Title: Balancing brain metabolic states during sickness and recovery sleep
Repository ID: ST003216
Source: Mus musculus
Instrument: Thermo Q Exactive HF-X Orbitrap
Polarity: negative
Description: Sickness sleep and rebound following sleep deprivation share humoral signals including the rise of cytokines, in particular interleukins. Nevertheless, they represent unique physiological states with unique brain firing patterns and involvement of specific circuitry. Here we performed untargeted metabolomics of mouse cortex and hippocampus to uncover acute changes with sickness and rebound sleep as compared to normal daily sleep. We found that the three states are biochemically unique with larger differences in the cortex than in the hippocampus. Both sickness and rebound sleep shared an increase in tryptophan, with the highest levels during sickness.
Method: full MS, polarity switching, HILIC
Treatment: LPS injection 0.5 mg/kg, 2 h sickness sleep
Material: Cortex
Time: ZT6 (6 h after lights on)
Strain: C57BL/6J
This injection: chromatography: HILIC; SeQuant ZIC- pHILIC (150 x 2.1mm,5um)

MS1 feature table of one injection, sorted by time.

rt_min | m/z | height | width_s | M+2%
9.55 | 498.076 | 4.1e5 | 9 | -
9.55 | 191.019 | 3.8e5 | 33 | -
9.55 | 343.056 | 3.6e5 | 17 | -
9.56 | 274.104 | 3.6e6 | 9 | -
9.56 | 487.099 | 1.8e6 | 9 | -
9.56 | 211.001 | 9.7e5 | 6 | -
9.56 | 131.082 | 5.5e5 | 7 | -
9.56 | 401.024 | 3.2e5 | 8 | -
9.58 | 428.025 | 2.2e6 | 9 | -
9.58 | 647.064 | 1.9e6 | 7 | 4
9.58 | 405.010 | 1.2e6 | 9 | -
9.58 | 401.005 | 1.2e6 | 9 | -
9.58 | 464.976 | 5.5e5 | 8 | -
9.58 | 422.953 | 4.8e5 | 9 | -
9.58 | 280.022 | 3.7e5 | 8 | -
9.58 | 80.758 | 3.7e5 | 9 | -
9.58 | 80.759 | 3.0e5 | 9 | -
9.58 | 324.025 | 2.8e5 | 8 | -
9.60 | 121.029 | 4.3e6 | 12 | -
9.60 | 553.047 | 1.9e6 | 7 | 4
9.60 | 93.001 | 9.6e5 | 217 | -
9.60 | 163.073 | 9.3e5 | 35 | -
9.60 | 306.988 | 5.3e5 | 8 | -
9.60 | 170.997 | 4.0e5 | 10 | -
9.60 | 111.020 | 3.6e5 | 13 | -
9.60 | 345.010 | 3.0e5 | 9 | -
9.62 | 135.030 | 3.5e6 | 9 | -
9.62 | 168.990 | 1.5e6 | 3 | -
9.62 | 129.019 | 1.3e6 | 10 | -
9.62 | 99.008 | 7.9e5 | 10 | -
9.62 | 334.125 | 6.7e5 | 9 | -
9.62 | 459.030 | 6.5e5 | 6 | -
9.62 | 158.952 | 5.5e5 | 6 | -
9.62 | 270.967 | 3.3e5 | 10 | -
9.64 | 73.029 | 3.8e6 | 20 | -
9.64 | 154.062 | 1.2e6 | 17 | -
9.64 | 207.014 | 7.7e5 | 19 | -
9.64 | 493.026 | 7.4e5 | 7 | -
9.64 | 180.899 | 5.5e5 | 21 | -
9.64 | 172.957 | 4.4e5 | 22 | -
9.64 | 399.009 | 3.8e5 | 7 | -
9.66 | 103.999 | 3.5e5 | 35 | -
9.66 | 344.038 | 3.4e5 | 8 | -
9.68 | 219.175 | 4.2e6 | 9 | -
9.68 | 78.959 | 2.3e6 | 17 | -
9.68 | 278.528 | 1.4e6 | 9 | -
9.68 | 246.967 | 8.0e5 | 8 | -
9.68 | 580.046 | 4.4e5 | 9 | -
9.68 | 429.057 | 4.0e5 | 9 | -
9.70 | 168.990 | 4.2e6 | 6 | -
9.70 | 103.040 | 9.1e5 | 6 | -
9.70 | 258.038 | 8.1e5 | 8 | -
9.70 | 338.988 | 6.5e5 | 6 | -
9.70 | 268.915 | 4.7e5 | 9 | -
9.71 | 101.060 | 4.4e6 | 29 | -
9.71 | 121.029 | 4.1e6 | 9 | -
9.71 | 129.092 | 2.9e6 | 21 | -
9.71 | 317.027 | 6.9e5 | 7 | -
9.73 | 302.533 | 2.9e6 | 8 | -
9.73 | 101.024 | 1.5e6 | 28 | -
9.73 | 275.124 | 9.3e5 | 8 | -
9.73 | 67.343 | 6.7e5 | 9 | -
9.73 | 253.049 | 6.7e5 | 11 | -
9.73 | 628.055 | 5.3e5 | 8 | -
9.73 | 303.035 | 4.6e5 | 9 | -
9.73 | 67.344 | 4.3e5 | 9 | -
9.73 | 105.970 | 2.8e5 | 12 | -
9.75 | 219.175 | 3.9e6 | 6 | -
9.75 | 116.928 | 1.8e6 | 15 | -
9.75 | 194.905 | 1.1e6 | 25 | -
9.75 | 259.022 | 7.3e5 | 10 | -
9.75 | 328.980 | 6.2e5 | 9 | -
9.75 | 251.003 | 5.4e5 | 10 | -
9.75 | 246.955 | 2.8e5 | 8 | -
9.77 | 247.030 | 1.7e6 | 8 | -
9.77 | 210.028 | 7.9e5 | 7 | -
9.77 | 172.025 | 4.6e5 | 9 | -
9.77 | 147.044 | 4.3e5 | 7 | -
9.79 | 613.139 | 1.6e6 | 9 | 6
9.79 | 273.037 | 1.2e6 | 8 | -
9.79 | 166.993 | 1.2e6 | 107 | -
9.79 | 140.011 | 7.9e5 | 3 | -
9.79 | 322.044 | 5.7e5 | 7 | -
9.79 | 230.114 | 3.7e5 | 7 | -
9.79 | 280.103 | 3.5e5 | 10 | -
9.79 | 147.016 | 3.3e5 | 9 | -
9.81 | 112.051 | 2.3e6 | 25 | -
9.81 | 239.034 | 1.3e6 | 8 | -
9.81 | 448.003 | 3.0e5 | 7 | -
9.83 | 135.030 | 4.5e6 | 7 | -
9.83 | 138.019 | 3.6e6 | 16 | -
9.83 | 134.047 | 2.7e6 | 39 | -
9.83 | 243.027 | 9.9e5 | 12 | -
9.83 | 774.069 | 8.0e5 | 7 | -
9.83 | 369.021 | 7.1e5 | 8 | -
9.83 | 503.999 | 5.1e5 | 8 | -
9.85 | 129.019 | 1.9e6 | 6 | -
9.85 | 346.055 | 1.1e6 | 9 | -
9.85 | 212.507 | 5.1e5 | 9 | -
9.86 | 695.086 | 4.2e6 | 7 | 5
9.86 | 207.014 | 1.1e6 | 7 | -
9.86 | 523.003 | 7.4e5 | 9 | -
9.86 | 179.056 | 7.4e5 | 19 | -
9.86 | 425.016 | 6.2e5 | 8 | -
9.86 | 446.964 | 6.1e5 | 7 | -
9.88 | 121.029 | 4.4e6 | 9 | -
9.88 | 138.019 | 3.8e6 | 6 | -
9.88 | 143.107 | 3.8e6 | 16 | -
9.88 | 488.058 | 3.7e6 | 6 | -
9.88 | 134.047 | 2.6e6 | 64 | -
9.88 | 348.036 | 1.0e6 | 8 | -
9.88 | 173.517 | 9.2e5 | 8 | -
9.88 | 86.761 | 7.8e5 | 8 | -
9.88 | 86.762 | 6.2e5 | 8 | -
9.88 | 577.058 | 5.9e5 | 7 | -
9.88 | 267.073 | 4.6e5 | 9 | -
9.88 | 510.040 | 4.1e5 | 6 | -
9.88 | 217.989 | 3.7e5 | 6 | -
9.88 | 233.077 | 3.3e5 | 10 | -
9.90 | 281.030 | 4.0e6 | 4 | -
9.90 | 87.045 | 3.7e6 | 30 | -
9.90 | 145.014 | 2.1e6 | 8 | -
9.90 | 80.974 | 1.2e6 | 31 | -
9.90 | 303.012 | 3.8e5 | 6 | -
9.92 | 229.011 | 3.6e6 | 8 | -
9.92 | 102.056 | 7.7e5 | 30 | -
9.92 | 142.016 | 6.0e5 | 9 | -
9.92 | 140.014 | 4.0e5 | 7 | -
9.92 | 139.999 | 3.9e5 | 4 | -
9.92 | 259.970 | 3.5e5 | 6 | -
9.92 | 379.007 | 3.3e5 | 6 | -
9.92 | 297.955 | 3.1e5 | 4 | -
9.94 | 141.015 | 1.7e6 | 9 | -
9.94 | 219.978 | 6.5e5 | 9 | -
9.94 | 140.015 | 5.8e5 | 8 | -
9.96 | 158.925 | 1.3e6 | 3 | -
9.96 | 140.008 | 5.4e5 | 9 | -
9.98 | 156.946 | 2.6e6 | 26 | -
9.98 | 96.963 | 1.2e6 | 4 | -
9.98 | 106.041 | 1.1e6 | 7 | -
9.98 | 96.962 | 1.0e6 | 6 | -
9.98 | 335.965 | 8.8e5 | 9 | -
9.98 | 672.938 | 4.8e5 | 6 | -
9.98 | 194.926 | 3.6e5 | 6 | -
9.98 | 770.915 | 3.6e5 | 4 | -
9.98 | 169.087 | 3.4e5 | 36 | -
10.00 | 531.918 | 9.4e5 | 8 | -
10.00 | 194.940 | 7.9e5 | 9 | -
10.00 | 433.942 | 7.2e5 | 7 | -
10.00 | 457.887 | 6.8e5 | 12 | -
10.00 | 629.896 | 4.4e5 | 9 | -
10.00 | 727.873 | 3.8e5 | 6 | -
10.01 | 87.045 | 3.4e6 | 8 | -
10.01 | 158.925 | 3.3e6 | 4 | -
10.01 | 97.248 | 3.6e5 | 6 | -
10.01 | 96.692 | 3.4e5 | 6 | -
10.03 | 138.019 | 3.6e6 | 11 | -
10.03 | 161.045 | 3.3e6 | 4 | -
10.03 | 84.009 | 1.9e6 | 31 | -
10.03 | 176.931 | 4.5e5 | 8 | -
10.03 | 176.954 | 4.2e5 | 9 | -
10.05 | 488.876 | 1.5e6 | 9 | -
10.05 | 333.058 | 1.3e6 | 10 | -
10.05 | 420.021 | 9.8e5 | 9 | -
10.05 | 586.854 | 5.6e5 | 8 | -
10.05 | 99.008 | 5.2e5 | 10 | -
10.05 | 298.858 | 4.9e5 | 12 | -
10.05 | 176.916 | 4.6e5 | 9 | -
10.05 | 73.232 | 3.3e5 | 10 | -
10.05 | 392.904 | 3.2e5 | 7 | -
10.07 | 121.029 | 4.0e6 | 10 | -
10.07 | 277.032 | 3.3e6 | 9 | -
10.07 | 326.988 | 3.0e6 | 9 | -
10.07 | 87.009 | 1.7e6 | 10 | -
10.07 | 398.885 | 1.2e6 | 9 | -
10.07 | 125.024 | 1.1e6 | 9 | -
10.07 | 610.799 | 9.5e5 | 11 | -
10.07 | 151.040 | 8.1e5 | 404 | -
10.07 | 176.940 | 4.8e5 | 11 | -
10.07 | 176.939 | 3.5e5 | 11 | -
10.09 | 512.822 | 4.5e6 | 11 | 4
10.09 | 174.040 | 4.3e6 | 28 | -
10.09 | 316.868 | 1.1e6 | 12 | -
10.09 | 194.942 | 8.3e5 | 6 | -
10.09 | 412.881 | 6.9e5 | 16 | -
10.09 | 202.932 | 5.9e5 | 7 | -
10.09 | 141.019 | 5.9e5 | 8 | -
10.09 | 424.965 | 4.5e5 | 8 | -
10.09 | 147.029 | 4.3e5 | 10 | -
10.09 | 198.917 | 3.9e5 | 23 | -
10.09 | 448.910 | 3.1e5 | 8 | -
10.09 | 496.862 | 2.9e5 | 8 | -
10.11 | 394.855 | 7.7e5 | 25 | -
10.11 | 179.051 | 6.9e5 | 8 | -
10.11 | 285.018 | 4.0e5 | 8 | -
10.11 | 176.932 | 3.4e5 | 6 | -
10.11 | 135.045 | 3.3e5 | 31 | -
10.13 | 93.034 | 4.7e6 | 19 | -
10.13 | 138.019 | 3.9e6 | 4 | -
10.13 | 156.946 | 3.8e6 | 30 | -
10.13 | 272.933 | 1.5e6 | 27 | -
10.13 | 435.118 | 7.2e5 | 8 | -
10.13 | 370.910 | 6.2e5 | 24 | -
10.13 | 96.978 | 4.3e5 | 8 | -
10.13 | 133.025 | 4.2e5 | 4 | -
10.14 | 157.123 | 4.5e6 | 9 | -
10.14 | 101.060 | 4.4e6 | 47 | -
10.14 | 219.175 | 4.4e6 | 22 | -
10.14 | 89.024 | 2.8e6 | 15 | -
10.14 | 334.879 | 2.4e6 | 24 | -
10.14 | 135.030 | 2.0e6 | 9 | -
10.14 | 314.905 | 1.0e6 | 23 | -
10.14 | 133.026 | 6.8e5 | 3 | -
10.14 | 133.010 | 4.6e5 | 9 | -
10.14 | 133.018 | 3.1e5 | 9 | -
10.16 | 73.029 | 2.5e6 | 10 | -
10.16 | 356.999 | 1.8e6 | 8 | -
10.16 | 133.001 | 1.5e6 | 6 | -
10.16 | 436.827 | 3.4e5 | 18 | -
10.18 | 112.051 | 2.3e6 | 16 | -
10.18 | 216.928 | 1.5e6 | 24 | -
10.18 | 230.990 | 1.5e6 | 9 | -
10.18 | 275.021 | 1.3e6 | 7 | -
10.18 | 238.976 | 1.0e6 | 8 | -
10.18 | 96.977 | 8.2e5 | 13 | -
10.18 | 261.037 | 3.4e5 | 8 | -
10.18 | 454.975 | 3.0e5 | 8 | -
10.20 | 143.107 | 3.7e6 | 21 | -
10.20 | 87.045 | 3.5e6 | 17 | -
10.20 | 274.025 | 3.0e5 | 7 | -
10.20 | 72.993 | 2.9e5 | 11 | -
10.22 | 89.024 | 2.5e6 | 11 | -
10.22 | 560.139 | 1.0e6 | 9 | -
10.22 | 231.134 | 6.1e5 | 8 | -
10.24 | 121.029 | 4.4e6 | 20 | -
10.24 | 133.002 | 1.1e6 | 8 | -
10.24 | 133.022 | 3.1e5 | 8 | -
10.26 | 129.092 | 2.7e6 | 6 | -
10.26 | 96.962 | 3.6e5 | 12 | -
10.26 | 266.087 | 3.3e5 | 9 | -
10.28 | 174.947 | 1.3e6 | 16 | -
10.28 | 147.029 | 3.4e5 | 11 | -
10.29 | 221.060 | 5.2e5 | 10 | -
10.31 | 254.913 | 2.8e6 | 27 | -
10.31 | 112.051 | 2.0e6 | 19 | -
10.31 | 189.051 | 5.9e5 | 9 | -
10.31 | 197.894 | 3.9e5 | 51 | -
10.33 | 236.902 | 1.0e6 | 27 | -
10.33 | 168.990 | 7.1e5 | 8 | -
10.33 | 387.009 | 3.3e5 | 9 | -
10.35 | 289.032 | 2.4e6 | 9 | -
10.37 | 196.894 | 3.7e6 | 30 | -
10.37 | 135.030 | 3.6e6 | 7 | -
10.37 | 174.947 | 1.6e6 | 11 | -
10.37 | 205.035 | 1.2e6 | 10 | -
10.37 | 207.014 | 8.7e5 | 11 | -
10.37 | 308.057 | 6.9e5 | 33 | -
10.37 | 314.880 | 5.7e5 | 17 | -
10.37 | 96.960 | 5.1e5 | 32 | -
10.37 | 535.036 | 4.3e5 | 12 | -
10.37 | 294.915 | 4.2e5 | 17 | -
10.37 | 417.020 | 3.0e5 | 8 | -
10.39 | 319.043 | 2.2e6 | 8 | -
10.41 | 363.024 | 4.2e5 | 8 | -
10.43 | 170.996 | 4.1e5 | 33 | -
10.43 | 265.147 | 3.8e5 | 81 | -
10.45 | 282.020 | 1.2e6 | 9 | -
10.45 | 587.029 | 3.4e5 | 8 | -
10.46 | 80.974 | 8.3e5 | 16 | -
10.46 | 152.986 | 3.2e5 | 12 | -
10.48 | 121.029 | 4.2e6 | 6 | -
10.48 | 87.045 | 3.5e6 | 10 | -
10.48 | 143.107 | 3.5e6 | 7 | -
10.48 | 138.019 | 3.5e6 | 6 | -
10.48 | 241.011 | 1.3e6 | 8 | -
10.48 | 180.521 | 7.8e5 | 3 | -
10.48 | 289.115 | 4.0e5 | 8 | -
10.50 | 194.905 | 1.6e6 | 11 | -
10.54 | 93.034 | 4.8e6 | 46 | -
10.54 | 174.040 | 3.0e6 | 9 | -
10.54 | 429.087 | 2.4e6 | 9 | 7
10.54 | 505.987 | 1.7e6 | 8 | -
10.54 | 425.080 | 7.0e5 | 9 | 8
10.54 | 147.029 | 3.7e5 | 14 | -
10.54 | 362.037 | 3.2e5 | 8 | -
10.54 | 519.993 | 2.9e5 | 10 | -
10.56 | 84.009 | 1.9e6 | 66 | -
10.56 | 93.001 | 9.6e5 | 11 | -
10.56 | 440.027 | 3.9e5 | 10 | -
10.58 | 143.107 | 3.5e6 | 12 | -
10.58 | 180.521 | 2.7e6 | 8 | -
10.58 | 402.994 | 2.6e6 | 8 | 2
10.58 | 460.027 | 1.7e6 | 10 | -
10.58 | 725.108 | 1.5e6 | 8 | 7
10.58 | 363.047 | 6.8e5 | 9 | -
10.58 | 90.513 | 3.5e5 | 10 | -
10.58 | 90.514 | 2.9e5 | 9 | -
10.58 | 461.975 | 2.8e5 | 9 | -
10.60 | 116.928 | 1.6e6 | 20 | -
10.60 | 538.014 | 1.6e6 | 9 | -
10.60 | 166.993 | 1.1e6 | 44 | -
10.60 | 384.032 | 7.2e5 | 9 | -
10.60 | 482.009 | 6.2e5 | 10 | -
10.60 | 536.068 | 4.4e5 | 8 | -
10.63 | 209.030 | 5.5e5 | 6 | -
10.63 | 252.924 | 2.8e5 | 23 | -
10.65 | 314.889 | 9.6e5 | 32 | -
10.65 | 93.001 | 8.9e5 | 6 | -
10.65 | 274.872 | 6.6e5 | 26 | -
10.65 | 622.079 | 3.1e5 | 7 | -
10.67 | 241.059 | 1.4e6 | 10 | -
10.67 | 216.928 | 4.2e5 | 11 | -
10.67 | 373.064 | 3.7e5 | 6 | -
10.69 | 196.894 | 2.4e6 | 7 | -
10.69 | 137.040 | 3.5e5 | 8 | -
10.69 | 180.900 | 3.0e5 | 29 | -
10.69 | 535.117 | 2.9e5 | 7 | -
10.69 | 195.905 | 2.8e5 | 18 | -
10.71 | 116.928 | 2.4e6 | 9 | -
10.71 | 356.999 | 2.4e6 | 8 | -
10.71 | 194.905 | 2.0e6 | 14 | -
10.71 | 336.999 | 7.6e5 | 8 | -
10.71 | 416.965 | 6.0e5 | 8 | -
10.71 | 86.974 | 4.9e5 | 53 | -
10.71 | 147.029 | 4.2e5 | 13 | -
10.71 | 378.980 | 3.7e5 | 6 | -
10.71 | 318.988 | 2.8e5 | 7 | -
10.73 | 519.051 | 2.4e6 | 6 | -
10.73 | 358.947 | 1.0e6 | 7 | -
10.73 | 184.985 | 8.6e5 | 5 | -
10.73 | 313.003 | 4.2e5 | 7 | -
10.73 | 281.004 | 3.9e5 | 6 | -
10.75 | 101.060 | 4.4e6 | 28 | -
10.75 | 401.059 | 2.9e6 | 5 | -
10.75 | 563.112 | 2.1e6 | 5 | -
10.75 | 209.030 | 1.7e6 | 10 | -
10.75 | 102.056 | 8.8e5 | 33 | -
10.75 | 403.008 | 5.3e5 | 5 | -
10.75 | 202.987 | 4.4e5 | 7 | -
10.75 | 325.065 | 3.6e5 | 5 | -
10.75 | 149.009 | 3.0e5 | 10 | -
10.77 | 434.985 | 3.2e6 | 8 | -
10.77 | 165.040 | 2.8e6 | 17 | -
10.77 | 112.051 | 2.2e6 | 25 | -
10.77 | 234.923 | 1.5e6 | 19 | -
10.77 | 146.045 | 7.3e5 | 13 | -
10.77 | 372.901 | 6.4e5 | 9 | -
10.77 | 401.050 | 5.5e5 | 5 | -
10.77 | 96.009 | 4.7e5 | 7 | -
10.77 | 252.933 | 3.5e5 | 15 | -
10.78 | 176.960 | 3.3e6 | 6 | -
10.78 | 358.906 | 7.1e5 | 8 | -
10.78 | 130.032 | 6.1e5 | 10 | -
10.78 | 374.865 | 5.9e5 | 17 | -
10.78 | 448.896 | 5.2e5 | 4 | -
10.78 | 221.118 | 3.3e5 | 86 | -
10.80 | 275.881 | 6.0e5 | 36 | -
10.82 | 360.949 | 3.3e6 | 6 | -
10.82 | 86.981 | 2.1e6 | 9 | -
10.82 | 184.985 | 1.9e6 | 7 | -
10.82 | 103.040 | 3.7e5 | 6 | -
10.84 | 86.968 | 3.0e6 | 12 | -
10.84 | 966.794 | 2.4e6 | 9 | -
10.84 | 350.903 | 1.2e6 | 7 | -
10.84 | 249.884 | 1.1e6 | 21 | -
10.84 | 107.465 | 5.4e5 | 14 | -
10.86 | 230.964 | 1.0e6 | 13 | -
10.86 | 131.724 | 7.1e5 | 16 | -
10.86 | 406.839 | 6.6e5 | 13 | -
10.86 | 139.023 | 3.7e5 | 51 | -
10.88 | 95.980 | 4.6e6 | 14 | -
10.88 | 878.812 | 3.8e6 | 32 | -
10.88 | 185.941 | 3.6e6 | 9 | -
10.88 | 548.853 | 3.3e6 | 13 | -
10.88 | 790.830 | 3.0e6 | 9 | -
10.88 | 175.632 | 1.9e6 | 7 | -
10.88 | 205.938 | 1.7e6 | 13 | -
10.88 | 196.914 | 1.3e6 | 11 | -
10.88 | 131.722 | 9.1e5 | 11 | -
10.88 | 407.837 | 8.9e5 | 12 | -
10.88 | 80.963 | 8.6e5 | 12 | -
10.88 | 724.817 | 6.5e5 | 12 | -
10.88 | 158.126 | 6.0e5 | 88 | -
10.90 | 173.949 | 4.1e6 | 14 | -
10.90 | 87.732 | 3.7e6 | 14 | -
10.90 | 87.476 | 3.3e6 | 10 | -
10.90 | 138.935 | 2.9e6 | 12 | -
10.90 | 78.953 | 9.7e5 | 17 | -
10.90 | 156.956 | 8.9e5 | 13 | -
10.90 | 545.049 | 8.7e5 | 12 | -
10.90 | 205.913 | 8.0e5 | 6 | -
10.90 | 76.980 | 6.0e5 | 9 | -
10.90 | 397.012 | 5.2e5 | 9 | -
10.90 | 238.898 | 4.9e5 | 20 | -
10.90 | 233.154 | 4.1e5 | 106 | -
10.91 | 186.935 | 4.5e6 | 13 | -
10.91 | 156.962 | 4.2e6 | 13 | -
10.91 | 106.964 | 3.5e6 | 17 | -
10.91 | 350.930 | 2.9e6 | 14 | -
10.91 | 174.943 | 2.9e6 | 7 | -
